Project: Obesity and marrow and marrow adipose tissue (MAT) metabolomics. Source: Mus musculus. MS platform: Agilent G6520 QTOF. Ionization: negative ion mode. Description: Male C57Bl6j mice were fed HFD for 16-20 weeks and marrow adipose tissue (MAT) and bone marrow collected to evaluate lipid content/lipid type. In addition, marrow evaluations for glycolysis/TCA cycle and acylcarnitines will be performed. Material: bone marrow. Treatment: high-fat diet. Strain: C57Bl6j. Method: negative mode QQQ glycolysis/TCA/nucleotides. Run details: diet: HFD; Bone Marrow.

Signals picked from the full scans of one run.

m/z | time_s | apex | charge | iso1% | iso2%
318.098 | 1179 | 1.2e3 | - | - | -
1073.159 | 1180 | 5.0e3 | 1 | 43 | 15
400.008 | 1180 | 4.5e3 | - | - | -
384.033 | 1180 | 4.5e3 | - | - | -
303.084 | 1180 | 3.6e3 | 1 | 22 | -
749.061 | 1180 | 3.0e3 | 1 | 55 | -
420.011 | 1180 | 2.9e3 | - | - | -
868.018 | 1180 | 2.5e3 | - | - | -
1095.143 | 1180 | 1.7e3 | - | - | -
852.038 | 1180 | 1.6e3 | - | - | -
282.084 | 1180 | 1.3e3 | - | - | -
770.052 | 1181 | 1.7e3 | - | - | -
1080.126 | 1182 | 3.7e3 | - | - | -
1096.109 | 1182 | 3.7e3 | 1 | 49 | -
291.080 | 1182 | 1.5e3 | - | - | -
1118.089 | 1182 | 1.2e3 | - | - | -
486.975 | 1183 | 1.7e3 | 1 | 21 | -
211.002 | 1184 | 1.4e3 | - | - | -
1089.082 | 1184 | 1.1e3 | 1 | 40 | -
135.032 | 1185 | 3.9e3 | 1 | 10 | -
1103.076 | 1185 | 3.9e3 | 1 | 45 | 31
719.055 | 1185 | 3.3e3 | - | - | -
386.001 | 1185 | 3.2e3 | - | - | -
173.015 | 1185 | 2.1e3 | - | - | -
447.008 | 1185 | 2.1e3 | - | - | -
737.046 | 1185 | 1.7e3 | 1 | 39 | -
720.047 | 1185 | 1.3e3 | - | - | -
267.074 | 1186 | 4.1e3 | - | - | -
1067.099 | 1186 | 2.6e3 | - | - | -
386.998 | 1186 | 2.5e3 | - | - | -
853.005 | 1186 | 2.5e3 | 1 | 58 | -
739.054 | 1186 | 2.4e3 | 1 | 36 | -
1087.101 | 1186 | 2.3e3 | - | - | -
1067.294 | 1186 | 1.8e3 | - | - | -
837.030 | 1186 | 1.3e3 | - | - | -
755.035 | 1187 | 4.9e3 | 1 | 29 | 19
420.974 | 1188 | 3.2e3 | - | - | -
771.002 | 1188 | 2.2e3 | 1 | 34 | 35
422.968 | 1188 | 2.0e3 | - | - | -
451.017 | 1188 | 1.8e3 | - | - | -
